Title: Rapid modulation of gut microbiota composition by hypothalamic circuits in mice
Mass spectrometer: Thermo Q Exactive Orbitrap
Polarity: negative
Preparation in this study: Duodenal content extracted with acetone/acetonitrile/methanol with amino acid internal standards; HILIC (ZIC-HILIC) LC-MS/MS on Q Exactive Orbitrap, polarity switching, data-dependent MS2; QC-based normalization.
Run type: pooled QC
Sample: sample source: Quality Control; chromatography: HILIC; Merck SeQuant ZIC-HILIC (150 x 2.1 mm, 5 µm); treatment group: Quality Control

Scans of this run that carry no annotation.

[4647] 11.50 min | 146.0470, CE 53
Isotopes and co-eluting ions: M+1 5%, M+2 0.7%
103.0604:100 129.0402:60 102.0573:26 61.9884:17 103.0542:14 91.9920:12

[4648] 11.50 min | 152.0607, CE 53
107.0677:100 152.0608:44 134.0505:35 91.9935:17 91.9885:14 105.9244:8

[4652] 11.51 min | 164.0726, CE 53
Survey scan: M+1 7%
72.0092:100 155.8755:94 91.9928:75 51.9619:65

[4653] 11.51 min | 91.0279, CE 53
89.3260:100 75.3500:100

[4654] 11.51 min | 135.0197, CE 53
92.0261:100 65.0146:38 89.0250:35 75.0092:33 66.0098:22 135.0218:17 84.0580:13

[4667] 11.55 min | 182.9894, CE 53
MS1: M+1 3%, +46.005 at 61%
68.9959:100 112.9870:24

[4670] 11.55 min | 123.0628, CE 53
77.0288:100 75.0132:74 91.9887:45 123.0632:31 91.9938:24

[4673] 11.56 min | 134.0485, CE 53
134.0488:100 107.0371:38 72.0173:29 116.0076:26

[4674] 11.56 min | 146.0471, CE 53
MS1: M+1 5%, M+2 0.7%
91.9916:100 141.8828:78 104.0617:74 51.8960:67

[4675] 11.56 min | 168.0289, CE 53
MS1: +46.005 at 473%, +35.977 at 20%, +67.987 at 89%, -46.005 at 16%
91.9892:100 91.9944:70 163.8168:44 153.9021:39 101.0899:34 70.9975:33

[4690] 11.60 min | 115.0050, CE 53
112.4031:100 91.9938:96 52.2401:91 57.0666:89 59.7812:86

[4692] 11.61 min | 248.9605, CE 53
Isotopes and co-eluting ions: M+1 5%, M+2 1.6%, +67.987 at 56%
112.9870:100 84.9916:6 91.9907:4 79.9278:1 144.8482:1

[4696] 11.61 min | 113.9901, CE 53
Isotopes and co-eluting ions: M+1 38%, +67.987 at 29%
91.9933:100 91.9883:57 85.0086:45 74.9660:43 84.0471:38

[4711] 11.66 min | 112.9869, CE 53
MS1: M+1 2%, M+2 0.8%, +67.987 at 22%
84.9914:100 68.9959:84 91.9918:71 60.0800:38 66.9617:35

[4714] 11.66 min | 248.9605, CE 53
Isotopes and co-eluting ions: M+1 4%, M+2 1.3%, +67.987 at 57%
91.9917:100 112.9873:16 171.6514:15 101.2521:15 71.7828:15 97.9078:14 129.5238:13 75.1325:12 54.1662:11 51.4803:11

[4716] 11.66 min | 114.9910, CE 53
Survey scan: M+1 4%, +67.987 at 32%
91.9913:100 75.9663:55 52.8477:52 93.4055:52 102.1602:51 57.5617:50 111.3389:50 63.9704:48 53.4986:47 80.2949:47 56.7828:46

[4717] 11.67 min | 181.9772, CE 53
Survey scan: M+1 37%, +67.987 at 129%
113.9909:100 91.9892:91 91.9942:47 91.7852:40 89.1881:40 51.5189:39 73.7764:38 63.4704:37 53.3618:36 86.7302:34

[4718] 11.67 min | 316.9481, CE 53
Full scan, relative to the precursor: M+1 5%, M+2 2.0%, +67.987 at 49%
91.9906:100 112.9872:49 113.9904:26 191.8565:18 53.9999:11

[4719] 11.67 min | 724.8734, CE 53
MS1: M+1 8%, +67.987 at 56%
112.9871:100 452.9245:19 588.9003:17 91.9900:15 520.9106:10 84.9911:8 579.6462:7 661.6433:6 380.9001:6 491.8111:6 642.1525:5 165.1909:5 174.9025:5 176.0757:5 64.0530:4

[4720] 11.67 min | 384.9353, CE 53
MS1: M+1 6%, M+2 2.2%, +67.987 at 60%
112.9868:100 91.9938:72 91.9880:70 113.9900:54 240.7368:34 223.9899:34 227.9752:34 89.0027:33 100.9917:32 208.0328:30

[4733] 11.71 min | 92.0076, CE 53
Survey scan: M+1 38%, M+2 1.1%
81.2884:100 86.1981:98 80.6812:89 54.7704:89 51.1914:87 57.8406:86 63.2299:82 72.2605:80 53.1010:75

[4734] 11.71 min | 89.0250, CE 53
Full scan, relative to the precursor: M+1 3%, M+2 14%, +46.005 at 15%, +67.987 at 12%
89.0251:100 69.7150:4 57.7916:4 83.4949:3 67.6256:3 59.1658:3 66.2066:3 56.8681:3 68.9893:3 52.7439:3

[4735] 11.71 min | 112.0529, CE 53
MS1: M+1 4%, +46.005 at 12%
112.0531:100 91.9916:9 76.9699:5 93.0577:5

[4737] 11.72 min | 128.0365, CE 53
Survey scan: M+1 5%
128.0365:100 91.9895:31 77.9036:11 70.0861:11 51.9815:9

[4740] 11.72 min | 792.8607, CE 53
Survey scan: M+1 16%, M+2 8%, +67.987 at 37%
112.9871:100 91.9929:15 656.8876:13 780.5657:12 520.9084:11 761.3267:11 351.7621:9 74.9313:8

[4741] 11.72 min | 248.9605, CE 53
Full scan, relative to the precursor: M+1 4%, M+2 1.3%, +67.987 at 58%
68.9960:100 91.9899:54 128.2239:43 71.1613:36 56.8234:34

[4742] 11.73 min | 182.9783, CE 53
68.9958:100 112.9871:24

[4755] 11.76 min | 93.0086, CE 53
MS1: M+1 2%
87.5695:100 51.8909:75 65.0144:73

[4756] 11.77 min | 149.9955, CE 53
149.9963:100 80.8483:79 91.8534:79 130.0914:74 91.9889:73 71.5365:65

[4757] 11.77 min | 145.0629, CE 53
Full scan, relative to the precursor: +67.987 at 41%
127.0527:100 145.0630:92 91.9919:57 125.9547:44 84.0465:39 74.0252:37 76.9634:36 82.8991:36 110.0768:36 138.9996:35
